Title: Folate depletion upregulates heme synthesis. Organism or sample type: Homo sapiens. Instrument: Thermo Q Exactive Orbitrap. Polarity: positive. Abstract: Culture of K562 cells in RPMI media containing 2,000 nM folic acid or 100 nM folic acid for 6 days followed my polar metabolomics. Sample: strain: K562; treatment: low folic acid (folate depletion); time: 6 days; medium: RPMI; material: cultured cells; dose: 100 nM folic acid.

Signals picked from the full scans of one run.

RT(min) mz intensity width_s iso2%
9.06 217.082 1.3e5 9 -
9.06 109.101 1.3e5 13 -
9.06 356.061 1.1e5 11 -
9.10 305.098 4.4e5 15 -
9.10 309.048 2.7e5 9 -
9.10 154.101 2.4e5 11 -
9.10 302.135 1.3e5 9 -
9.10 338.342 1.3e5 15 -
9.14 136.062 1.3e6 15 -
9.14 686.098 1.2e6 15 -
9.14 428.037 9.8e5 13 -
9.14 524.059 9.6e5 15 -
9.14 73.790 6.6e5 13 -
9.14 73.789 4.6e5 13 -
9.14 185.033 4.1e5 19 -
9.14 708.079 3.8e5 9 -
9.14 128.082 2.4e5 15 -
9.14 178.071 2.2e5 15 -
9.14 251.000 1.8e5 32 -
9.14 200.165 1.5e5 19 -
9.17 114.066 1.2e6 9 -
9.17 151.048 1.0e6 19 -
9.17 130.090 8.1e5 6 -
9.17 152.032 7.8e5 17 -
9.17 243.098 5.3e5 22 -
9.17 309.130 4.3e5 6 -
9.17 147.056 4.2e5 15 -
9.17 130.033 3.9e5 17 -
9.17 235.634 3.3e5 17 -
9.17 110.027 2.8e5 11 -
9.17 250.112 2.4e5 15 -
9.17 299.087 2.3e5 11 -
9.17 85.028 2.3e5 22 -
9.17 331.002 2.3e5 47 -
9.17 199.072 1.8e5 15 -
9.17 220.082 1.3e5 11 -
9.17 73.902 1.0e5 9 -
9.21 383.093 5.9e5 15 -
9.21 158.165 4.6e5 28 -
9.21 226.050 3.1e5 11 -
9.21 85.052 3.0e5 15 -
9.21 315.128 2.2e5 15 -
9.24 131.047 1.5e6 17 -
9.24 147.068 1.1e6 15 -
9.24 130.044 1.0e6 17 -
9.24 130.090 9.9e5 11 -
9.24 147.125 9.6e5 17 -
9.24 191.041 8.1e5 15 -
9.24 130.058 7.2e5 19 -
9.24 147.064 5.8e5 11 -
9.24 130.040 5.4e5 11 -
9.24 112.039 4.8e5 15 -
9.24 331.093 4.6e5 11 -
9.24 477.162 3.4e5 9 -
9.24 293.146 3.1e5 11 -
9.24 315.115 2.9e5 11 -
9.24 457.158 2.4e5 17 -
9.24 144.983 1.9e5 24 -
9.24 359.091 1.5e5 9 -
9.28 216.063 4.2e5 11 -
9.28 114.092 3.6e5 144 -
9.28 130.039 3.0e5 13 -
9.28 169.986 2.8e5 9 -
9.28 287.124 2.6e5 13 -
9.28 75.032 2.3e5 9 -
9.28 158.154 2.0e5 24 -
9.28 334.077 1.5e5 15 -
9.32 348.140 3.4e5 13 -
9.32 292.042 3.2e5 15 -
9.32 130.069 2.6e5 9 -
9.32 142.014 1.6e5 9 -
9.35 473.120 1.1e6 13 -
9.35 177.025 5.5e5 9 -
9.35 188.019 4.2e5 11 -
9.35 344.066 3.6e5 11 -
9.35 172.133 3.5e5 21 -
9.35 74.024 3.4e5 15 -
9.35 186.160 3.4e5 24 -
9.35 251.070 2.4e5 9 -
9.35 135.065 2.2e5 9 -
9.35 315.175 2.0e5 24 -
9.35 288.071 1.3e5 17 -
9.35 179.107 1.2e5 19 -
9.39 116.034 1.3e6 11 -
9.39 134.064 8.5e5 11 -
9.39 361.183 3.6e5 15 -
9.39 228.050 3.5e5 15 -
9.39 308.020 3.2e5 13 -
9.39 269.077 3.1e5 11 -
9.39 176.103 3.0e5 13 -
9.39 268.103 2.7e5 15 -
9.39 349.118 2.4e5 19 -
9.39 412.138 2.1e5 9 -
9.39 323.145 2.0e5 15 -
9.39 374.083 1.8e5 11 -
9.39 134.058 1.6e5 13 -
9.39 241.155 1.2e5 17 -
9.39 256.046 1.2e5 9 -
9.39 131.118 1.1e5 13 -
9.42 277.103 9.2e5 11 -
9.42 352.055 4.2e5 17 -
9.42 246.097 2.5e5 11 -
9.42 194.118 2.0e5 24 -
9.42 374.037 2.0e5 9 -
9.42 200.165 1.7e5 13 -
9.42 190.071 1.7e5 9 -
9.42 157.080 1.6e5 15 -
9.42 187.127 1.5e5 17 -
9.42 258.061 9.5e4 9 -
9.46 346.047 1.5e6 23 -
9.46 162.088 5.2e5 15 -
9.46 659.140 4.6e5 15 -
9.46 299.124 4.6e5 13 -
9.46 264.108 2.1e5 9 -
9.46 323.108 2.1e5 15 -
9.46 267.098 1.8e5 11 -
9.46 119.086 1.7e5 32 -
9.46 72.045 1.5e5 9 -
9.46 361.172 1.2e5 13 -
9.46 338.342 1.1e5 9 -
9.46 163.133 9.9e4 13 -
9.48 308.128 7.4e5 9 -
9.49 136.061 1.3e6 19 -
9.49 637.158 9.3e5 17 17
9.49 653.122 4.1e5 13 -
9.49 290.080 3.9e5 11 -
9.49 245.077 2.5e5 11 -
9.49 155.107 1.9e5 13 -
9.49 125.071 1.6e5 13 -
9.49 339.264 1.6e5 15 -
9.49 228.232 1.4e5 15 -
9.49 203.184 1.1e5 13 -
9.53 76.022 1.3e6 13 -
9.53 162.022 1.0e6 13 -
9.53 245.059 5.5e5 13 -
9.53 291.065 5.3e5 13 -
9.53 142.032 4.3e5 13 -
9.53 346.038 3.9e5 11 -
9.53 76.020 3.5e5 15 -
9.53 77.022 3.1e5 15 -
9.53 116.017 2.7e5 11 -
9.53 123.041 2.3e5 47 -
9.53 291.083 2.2e5 13 -
9.53 272.088 2.1e5 11 -
9.53 500.095 2.0e5 13 -
9.53 101.060 1.7e5 9 -
9.53 169.134 1.2e5 15 -
9.53 372.001 1.0e5 9 -
9.53 173.092 9.8e4 9 -
9.56 308.106 1.5e6 13 -
9.56 306.082 5.5e5 28 -
9.56 519.180 5.3e5 11 -
9.56 384.115 5.3e5 11 -
9.56 308.234 4.7e5 9 -
9.56 492.122 2.0e5 9 -
9.56 344.181 1.7e5 15 -
9.56 144.011 1.5e5 11 -
9.56 175.035 1.4e5 11 -
9.56 175.072 1.4e5 9 -
9.56 98.984 1.3e5 13 -
9.56 675.104 1.3e5 13 -
9.60 252.108 1.0e6 11 -
9.60 162.076 6.7e5 17 -
9.60 214.091 4.6e5 21 -
9.60 425.045 4.5e5 19 -
9.60 348.044 2.6e5 17 -
9.60 246.061 2.3e5 11 -
9.60 180.087 2.0e5 13 -
9.60 128.034 1.7e5 19 -
9.60 227.103 1.6e5 9 -
9.64 491.158 1.1e6 17 -
9.64 298.097 9.3e5 15 -
9.64 250.093 7.8e5 15 -
9.64 185.092 2.9e5 15 -
9.64 148.073 2.6e5 9 -
9.64 89.107 2.3e5 15 -
9.67 130.045 7.2e5 11 -
9.67 148.052 6.0e5 11 -
9.67 227.034 3.8e5 15 -
9.67 130.090 2.7e5 13 -
9.67 247.093 2.6e5 19 -
9.67 226.180 1.7e5 21 -
9.71 149.058 1.1e6 15 -
9.71 184.058 7.7e5 13 -
9.71 198.038 7.4e5 17 -
9.71 86.096 7.2e5 17 -
9.71 131.034 6.9e5 13 -
9.71 170.043 6.3e5 13 -
9.71 263.054 5.4e5 26 -
9.71 186.007 4.3e5 13 -
9.71 470.144 4.0e5 15 -
9.71 184.055 3.8e5 17 -
9.71 85.029 3.2e5 15 -
9.71 238.045 3.2e5 11 -
9.71 130.011 2.2e5 15 -
9.71 401.151 2.1e5 13 -
9.74 427.107 1.2e6 15 -
9.74 148.065 8.9e5 15 -
9.74 154.074 7.4e5 13 -
9.74 130.045 6.2e5 15 -
9.74 395.161 5.4e5 17 -
9.74 333.061 5.1e5 15 -
9.74 381.103 5.1e5 13 -
9.74 112.112 3.4e5 21 -
9.74 194.066 3.1e5 9 -
9.74 278.087 3.1e5 24 -
9.74 535.122 2.7e5 9 -
9.74 421.112 2.5e5 11 -
9.74 80.974 1.6e5 11 -
9.78 184.007 1.5e6 17 -
9.78 184.060 1.1e6 13 -
9.78 222.029 9.5e5 13 -
9.78 269.029 6.9e5 52 -
9.78 263.050 6.7e5 15 -
9.78 184.089 5.5e5 15 -
9.78 389.122 4.9e5 9 -
9.78 323.087 4.4e5 21 -
9.78 146.982 2.2e5 11 -
9.78 131.047 2.1e5 6 -
9.78 284.033 1.9e5 13 -
9.81 114.066 7.3e5 6 -
9.81 264.047 6.2e5 21 -
9.81 159.077 1.6e5 24 -
9.85 264.055 3.3e5 24 -
9.85 383.094 3.2e5 13 -
9.85 332.069 1.8e5 11 -
9.85 229.082 1.8e5 9 -
9.89 280.103 1.0e6 19 -
9.89 340.028 7.4e5 19 -
9.89 178.009 2.6e5 9 -
9.89 230.066 2.5e5 17 -
9.89 299.051 2.4e5 15 -
9.89 124.087 2.4e5 196 -
9.89 319.045 1.9e5 9 -
9.89 504.180 1.6e5 9 -
9.89 244.165 1.5e5 11 -
9.89 184.106 1.3e5 9 -
9.92 98.984 1.0e6 24 -
9.92 104.107 1.0e6 9 -
9.92 200.056 5.8e5 19 -
9.92 305.029 3.2e5 9 -
9.92 195.003 3.2e5 9 -
9.92 358.122 2.9e5 11 -
9.92 336.140 2.7e5 11 -
9.92 139.055 2.5e5 11 -
9.92 110.071 2.1e5 50 -
9.92 365.105 2.1e5 11 -
9.92 291.082 2.0e5 26 -
9.92 388.049 1.9e5 13 -
9.92 161.129 1.8e5 13 -
9.92 366.067 1.7e5 13 -
9.92 308.110 1.7e5 10 -
9.92 786.599 1.4e5 33 -
9.92 180.087 1.2e5 37 -
9.96 173.021 1.3e6 13 -
9.96 230.042 3.1e5 15 -
9.96 288.072 2.6e5 15 -
9.96 114.055 2.4e5 15 -
9.96 464.097 2.2e5 15 -
9.96 441.138 1.7e5 9 -
9.96 238.092 1.7e5 9 -
9.96 241.155 1.4e5 277 -
9.96 470.144 1.4e5 9 -
9.96 185.056 1.2e5 11 -
9.96 247.093 1.1e5 11 -
9.96 117.070 1.1e5 22 -
9.99 310.113 7.8e5 13 -
9.99 271.104 6.9e5 13 -
9.99 309.129 4.0e5 9 -
9.99 282.118 3.6e5 11 -
9.99 292.103 2.7e5 22 -
9.99 450.020 2.4e5 13 -
9.99 263.087 2.3e5 22 -
9.99 214.035 2.1e5 13 -
9.99 328.125 1.8e5 13 -
9.99 273.072 1.5e5 19 -
9.99 97.028 1.4e5 9 -
9.99 420.332 1.3e5 61 -
9.99 338.119 1.3e5 19 -
9.99 305.098 1.3e5 15 -
9.99 174.076 1.2e5 15 -
9.99 320.061 1.0e5 13 -
10.03 522.137 1.5e6 13 -
10.03 227.223 1.3e6 41 -
10.03 361.052 1.1e6 15 -
10.03 166.063 4.6e5 11 -
10.03 166.078 3.9e5 20 -
10.03 245.077 3.4e5 19 -
10.03 378.071 2.3e5 19 -
10.03 655.116 2.2e5 13 -
10.03 383.034 1.7e5 11 -
10.03 699.114 1.7e5 9 -
10.03 139.123 1.2e5 59 -
10.03 299.087 1.2e5 19 -
10.03 266.087 1.0e5 13 -
10.06 677.132 8.5e5 11 -
10.06 127.062 4.4e5 13 -
10.06 178.071 3.9e5 17 -
10.06 110.035 3.8e5 13 -
10.06 322.043 3.6e5 15 -
10.06 134.081 2.4e5 13 -
10.06 417.047 2.2e5 15 -
10.06 248.077 1.7e5 35 -
10.06 402.067 1.2e5 17 -
10.06 249.064 9.8e4 13 -
10.10 276.119 1.0e6 20 -
10.10 300.084 5.5e5 11 -
10.10 112.051 5.3e5 17 -
10.10 173.056 4.6e5 69 -
10.10 431.073 4.2e5 13 -
10.10 760.585 4.0e5 35 -
10.10 192.087 2.8e5 37 -
10.10 315.059 2.6e5 11 -
10.10 202.108 2.4e5 11 -
10.10 308.064 2.4e5 12 -
10.10 550.107 2.4e5 9 -
10.10 261.570 2.2e5 13 -
10.10 315.174 2.2e5 336 -
10.10 946.151 2.1e5 9 -
10.10 275.053 2.1e5 13 -
10.10 166.129 1.3e5 20 -
10.10 302.048 9.7e4 9 -
10.14 138.055 1.3e6 15 -
10.14 215.016 1.3e6 13 -
10.14 216.050 9.5e5 20 -
10.14 215.066 9.3e5 20 -
10.14 476.097 7.7e5 15 -
10.14 405.010 6.2e5 15 -
10.14 166.064 5.8e5 17 -
10.14 205.082 4.8e5 22 -
10.14 210.061 3.5e5 11 -
10.14 773.152 3.4e5 15 -
10.14 422.036 3.3e5 13 -
10.14 168.066 2.7e5 15 -
10.14 709.329 2.5e5 20 -
10.14 198.040 2.4e5 15 -
10.14 280.066 2.4e5 22 -
10.14 105.104 2.2e5 20 -
10.14 356.130 1.7e5 20 -
10.14 306.075 1.5e5 9 -
10.14 325.043 1.4e5 11 -
10.17 129.066 8.5e5 9 -
10.17 324.059 8.3e5 15 -
10.17 630.071 7.9e5 17 -
10.17 132.066 7.5e5 9 -
10.17 615.155 6.5e5 15 -
10.17 132.077 5.7e5 13 -
10.17 114.066 5.3e5 9 -
10.17 148.080 4.8e5 9 -
10.17 166.079 4.5e5 20 -
10.17 144.066 4.4e5 17 -
10.17 220.082 4.1e5 15 -
10.17 104.103 2.5e5 9 -
10.17 348.070 2.1e5 24 -
10.17 166.014 1.7e5 15 -
10.17 273.119 1.7e5 15 -
10.17 164.034 1.6e5 13 -
10.17 289.067 1.6e5 15 -
10.17 126.055 1.4e5 15 -
10.17 104.079 1.2e5 17 -
10.17 217.107 1.1e5 52 -
10.17 214.099 9.9e4 17 -
10.21 210.040 1.5e6 17 -
10.21 171.005 3.3e5 11 -
10.21 274.092 3.2e5 15 -
10.21 652.053 2.8e5 13 -
10.21 209.032 2.0e5 9 -
10.21 155.107 1.7e5 533 -
10.21 224.077 1.4e5 20 -
10.21 246.061 1.2e5 17 -
10.21 426.991 1.0e5 9 -
10.21 637.136 1.0e5 11 -
10.21 646.040 9.7e4 9 -
10.21 130.159 9.7e4 52 -
10.25 204.050 1.1e6 11 -
10.25 104.110 4.5e5 13 -
10.25 365.113 3.7e5 13 -
10.25 174.040 3.5e5 13 -
10.25 270.045 3.4e5 24 -
10.25 167.068 3.0e5 22 -
10.25 113.023 1.8e5 11 -
10.25 100.039 1.7e5 37 -
10.28 233.066 6.0e5 11 -
10.28 215.055 4.6e5 13 -
10.28 166.065 4.6e5 9 -
10.28 262.103 4.3e5 15 -
10.28 260.077 3.0e5 15 -
10.28 187.024 2.0e5 13 -
10.28 208.082 1.8e5 20 -
10.28 315.119 1.6e5 13 -
10.28 214.969 1.4e5 13 -
10.28 111.008 1.3e5 13 -
10.28 104.136 1.3e5 15 -
10.28 157.013 1.2e5 9 -
10.28 157.080 1.2e5 28 -
10.28 536.166 1.0e5 33 -
10.28 167.034 9.9e4 11 -
10.28 182.085 9.9e4 22 -
10.32 155.045 5.6e5 13 -
10.32 387.095 3.2e5 13 -
